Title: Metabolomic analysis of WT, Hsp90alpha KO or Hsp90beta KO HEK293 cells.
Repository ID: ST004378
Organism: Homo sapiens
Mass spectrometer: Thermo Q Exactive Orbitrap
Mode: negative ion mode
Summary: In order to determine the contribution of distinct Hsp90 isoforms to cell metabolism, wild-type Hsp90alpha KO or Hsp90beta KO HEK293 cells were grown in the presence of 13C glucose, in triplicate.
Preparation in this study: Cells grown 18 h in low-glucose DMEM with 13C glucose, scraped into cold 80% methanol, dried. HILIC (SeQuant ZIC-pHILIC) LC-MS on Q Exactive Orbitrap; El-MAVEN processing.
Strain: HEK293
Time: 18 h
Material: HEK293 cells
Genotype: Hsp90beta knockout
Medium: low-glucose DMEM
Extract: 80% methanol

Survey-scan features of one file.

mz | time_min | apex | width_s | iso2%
371.180 | 7.00 | 1.1e5 | 12 | -
363.141 | 7.00 | 7.8e4 | 8 | -
458.096 | 7.00 | 6.8e4 | 16 | -
447.166 | 7.00 | 4.0e4 | 12 | -
144.030 | 7.02 | 4.5e5 | 8 | -
358.065 | 7.02 | 1.0e5 | 17 | -
218.112 | 7.02 | 9.8e4 | 15 | -
318.029 | 7.02 | 6.9e4 | 10 | -
338.062 | 7.02 | 6.5e4 | 13 | -
86.308 | 7.04 | 9.3e4 | 17 | -
246.066 | 7.04 | 8.4e4 | 16 | -
365.167 | 7.04 | 5.9e4 | 11 | -
627.230 | 7.04 | 4.3e4 | 6 | -
193.096 | 7.04 | 3.5e4 | 11 | -
192.067 | 7.04 | 3.4e4 | 8 | -
288.076 | 7.06 | 3.8e5 | 21 | -
283.164 | 7.06 | 2.8e5 | 12 | -
122.025 | 7.06 | 1.4e5 | 387 | -
359.150 | 7.06 | 1.0e5 | 12 | -
343.172 | 7.06 | 9.1e4 | 11 | -
128.072 | 7.06 | 6.9e4 | 100 | -
190.043 | 7.06 | 5.7e4 | 13 | -
226.075 | 7.06 | 5.5e4 | 18 | -
529.169 | 7.06 | 3.8e4 | 8 | -
132.091 | 7.08 | 3.3e5 | 16 | -
188.046 | 7.08 | 1.7e5 | 15 | -
132.057 | 7.08 | 1.3e5 | 8 | -
131.084 | 7.10 | 2.6e5 | 17 | -
155.002 | 7.10 | 2.5e5 | 10 | -
294.094 | 7.10 | 1.7e5 | 16 | -
441.153 | 7.10 | 7.0e4 | 11 | -
196.073 | 7.10 | 6.1e4 | 13 | -
149.073 | 7.10 | 4.6e4 | 9 | -
272.099 | 7.12 | 2.6e5 | 23 | 18
228.064 | 7.12 | 7.7e4 | 13 | -
165.041 | 7.12 | 3.3e4 | 45 | -
88.040 | 7.14 | 4.9e5 | 17 | -
370.079 | 7.14 | 1.8e5 | 22 | -
147.066 | 7.14 | 1.3e5 | 12 | -
346.035 | 7.14 | 5.3e4 | 11 | -
174.077 | 7.14 | 3.4e4 | 14 | -
452.082 | 7.16 | 5.9e4 | 17 | -
289.080 | 7.16 | 4.8e4 | 39 | -
234.036 | 7.16 | 4.7e4 | 12 | -
133.061 | 7.18 | 1.4e5 | 12 | -
354.102 | 7.18 | 9.7e4 | 22 | -
188.010 | 7.18 | 7.9e4 | 12 | -
148.007 | 7.18 | 6.4e4 | 15 | -
294.057 | 7.18 | 4.0e4 | 12 | -
125.064 | 7.18 | 3.7e4 | 12 | -
91.050 | 7.18 | 3.4e4 | 47 | -
121.051 | 7.20 | 2.5e5 | 12 | -
212.054 | 7.20 | 1.9e5 | 12 | -
185.085 | 7.20 | 7.4e4 | 12 | -
215.065 | 7.20 | 5.3e4 | 23 | -
436.105 | 7.20 | 5.2e4 | 14 | -
288.040 | 7.20 | 5.2e4 | 12 | -
162.042 | 7.20 | 4.5e4 | 16 | -
356.965 | 7.22 | 4.6e4 | 20 | -
167.056 | 7.22 | 3.6e4 | 11 | -
132.982 | 7.24 | 6.5e4 | 30 | -
176.981 | 7.24 | 6.0e4 | 43 | -
258.984 | 7.24 | 3.4e4 | 16 | -
223.020 | 7.26 | 3.4e5 | 71 | -
144.067 | 7.26 | 2.3e5 | 21 | -
169.062 | 7.26 | 1.1e5 | 24 | -
387.026 | 7.26 | 3.5e4 | 18 | -
156.991 | 7.29 | 1.6e5 | 490 | -
202.987 | 7.29 | 1.1e5 | 184 | -
248.021 | 7.29 | 6.6e4 | 11 | -
272.075 | 7.29 | 5.9e4 | 14 | -
155.035 | 7.29 | 3.5e4 | 38 | -
299.006 | 7.31 | 3.5e5 | 53 | -
174.992 | 7.31 | 2.6e5 | 57 | -
283.029 | 7.31 | 1.7e5 | 19 | -
193.082 | 7.31 | 1.1e5 | 14 | -
274.962 | 7.31 | 8.2e4 | 19 | -
216.088 | 7.31 | 7.8e4 | 21 | -
263.012 | 7.31 | 7.6e4 | 23 | -
204.970 | 7.31 | 6.8e4 | 24 | -
193.028 | 7.31 | 6.0e4 | 13 | -
158.910 | 7.31 | 5.4e4 | 26 | -
248.031 | 7.31 | 4.3e4 | 10 | -
359.015 | 7.31 | 4.2e4 | 30 | -
374.992 | 7.31 | 3.9e4 | 29 | -
223.976 | 7.31 | 3.8e4 | 10 | -
463.012 | 7.31 | 3.7e4 | 9 | -
187.010 | 7.33 | 5.6e4 | 30 | -
338.998 | 7.33 | 4.2e4 | 16 | -
119.039 | 7.33 | 4.2e4 | 11 | -
173.093 | 7.33 | 3.6e4 | 11 | -
172.061 | 7.35 | 1.2e5 | 15 | -
256.996 | 7.35 | 6.9e4 | 20 | -
187.072 | 7.35 | 4.0e4 | 23 | -
297.108 | 7.35 | 4.0e4 | 55 | -
141.011 | 7.35 | 3.9e4 | 28 | -
344.146 | 7.35 | 3.7e4 | 19 | -
298.160 | 7.37 | 8.2e4 | 32 | -
345.094 | 7.37 | 4.3e4 | 11 | -
443.075 | 7.39 | 5.3e4 | 14 | -
263.054 | 7.39 | 4.7e4 | 13 | -
307.068 | 7.41 | 7.4e4 | 18 | -
148.036 | 7.41 | 4.7e4 | 14 | -
301.059 | 7.41 | 4.3e4 | 16 | -
292.140 | 7.41 | 3.7e4 | 30 | -
94.990 | 7.43 | 2.2e5 | 19 | -
361.072 | 7.43 | 1.0e5 | 18 | -
343.044 | 7.43 | 5.4e4 | 15 | -
323.041 | 7.43 | 4.2e4 | 14 | -
223.082 | 7.43 | 3.5e4 | 20 | -
261.041 | 7.45 | 2.3e5 | 15 | 30
199.039 | 7.45 | 1.9e5 | 13 | -
367.089 | 7.45 | 1.2e5 | 19 | -
196.029 | 7.45 | 1.1e5 | 13 | -
429.154 | 7.45 | 9.9e4 | 11 | -
256.059 | 7.45 | 6.8e4 | 38 | -
332.145 | 7.45 | 5.8e4 | 13 | -
225.063 | 7.45 | 4.2e4 | 35 | -
288.060 | 7.45 | 4.2e4 | 15 | -
407.172 | 7.45 | 3.7e4 | 7 | -
420.198 | 7.45 | 3.7e4 | 15 | -
288.120 | 7.45 | 3.7e4 | 11 | -
233.021 | 7.47 | 1.7e5 | 15 | -
374.115 | 7.47 | 1.4e5 | 11 | -
152.035 | 7.47 | 6.8e4 | 38 | -
178.018 | 7.47 | 6.2e4 | 13 | -
163.004 | 7.47 | 3.6e4 | 63 | -
152.057 | 7.47 | 3.5e4 | 13 | -
532.105 | 7.47 | 3.4e4 | 10 | -
319.077 | 7.50 | 2.8e5 | 9 | 9
188.036 | 7.50 | 1.7e5 | 14 | -
388.036 | 7.50 | 1.6e5 | 16 | -
149.043 | 7.50 | 1.2e5 | 11 | -
207.999 | 7.50 | 9.2e4 | 14 | -
264.022 | 7.50 | 8.7e4 | 14 | -
270.039 | 7.50 | 6.5e4 | 13 | -
477.066 | 7.50 | 5.3e4 | 10 | -
246.021 | 7.50 | 5.0e4 | 13 | -
450.102 | 7.50 | 5.0e4 | 9 | -
216.031 | 7.50 | 4.9e4 | 15 | -
309.086 | 7.50 | 4.7e4 | 11 | -
456.119 | 7.50 | 4.3e4 | 11 | -
352.133 | 7.50 | 3.6e4 | 6 | -
401.079 | 7.50 | 3.6e4 | 9 | -
434.124 | 7.50 | 3.5e4 | 10 | -
206.002 | 7.52 | 2.8e5 | 13 | -
155.002 | 7.52 | 2.3e5 | 52 | -
290.055 | 7.52 | 2.1e5 | 14 | -
312.050 | 7.52 | 1.7e5 | 14 | -
232.026 | 7.52 | 7.8e4 | 10 | -
100.040 | 7.52 | 6.8e4 | 18 | -
395.063 | 7.52 | 6.3e4 | 10 | -
379.085 | 7.52 | 4.3e4 | 10 | -
454.061 | 7.52 | 4.2e4 | 15 | -
119.039 | 7.52 | 3.8e4 | 11 | -
363.992 | 7.52 | 3.8e4 | 15 | -
288.005 | 7.52 | 3.6e4 | 9 | -
268.002 | 7.52 | 3.5e4 | 9 | -
306.033 | 7.54 | 3.4e5 | 15 | -
281.988 | 7.54 | 5.5e4 | 14 | -
150.023 | 7.54 | 4.2e4 | 9 | -
394.053 | 7.54 | 3.9e4 | 14 | -
372.058 | 7.56 | 9.7e4 | 16 | -
215.033 | 7.56 | 5.1e4 | 18 | -
470.039 | 7.58 | 5.6e4 | 19 | -
219.077 | 7.58 | 5.6e4 | 15 | -
331.094 | 7.58 | 3.6e4 | 9 | -
301.021 | 7.60 | 8.5e4 | 16 | -
401.051 | 7.60 | 3.8e4 | 11 | -
265.044 | 7.60 | 3.7e4 | 11 | -
248.079 | 7.60 | 3.3e4 | 13 | -
306.058 | 7.62 | 1.3e5 | 14 | -
404.131 | 7.62 | 4.6e4 | 8 | -
199.072 | 7.62 | 4.1e4 | 14 | -
318.051 | 7.62 | 3.8e4 | 11 | -
229.048 | 7.62 | 3.4e4 | 10 | -
325.065 | 7.64 | 1.8e5 | 15 | -
242.065 | 7.64 | 1.8e5 | 13 | -
328.039 | 7.64 | 9.0e4 | 16 | -
218.020 | 7.64 | 8.6e4 | 14 | -
245.039 | 7.64 | 6.4e4 | 14 | -
407.068 | 7.64 | 5.6e4 | 11 | -
324.068 | 7.64 | 4.4e4 | 10 | -
260.057 | 7.66 | 5.7e4 | 8 | -
192.034 | 7.66 | 3.5e4 | 11 | -
383.024 | 7.66 | 3.4e4 | 8 | -
92.029 | 7.68 | 6.0e4 | 15 | -
406.183 | 7.68 | 4.2e4 | 9 | -
89.046 | 7.71 | 9.5e4 | 6 | -
125.001 | 7.71 | 6.2e4 | 8 | -
119.039 | 7.71 | 4.0e4 | 14 | -
338.998 | 7.71 | 3.8e4 | 14 | -
286.051 | 7.73 | 5.8e4 | 19 | -
188.998 | 7.73 | 4.2e4 | 14 | -
343.049 | 7.73 | 4.0e4 | 15 | -
222.969 | 7.73 | 3.6e4 | 24 | -
205.051 | 7.73 | 3.5e4 | 14 | -
303.018 | 7.73 | 3.4e4 | 13 | -
146.983 | 7.75 | 1.8e5 | 20 | -
89.002 | 7.75 | 1.4e5 | 6 | -
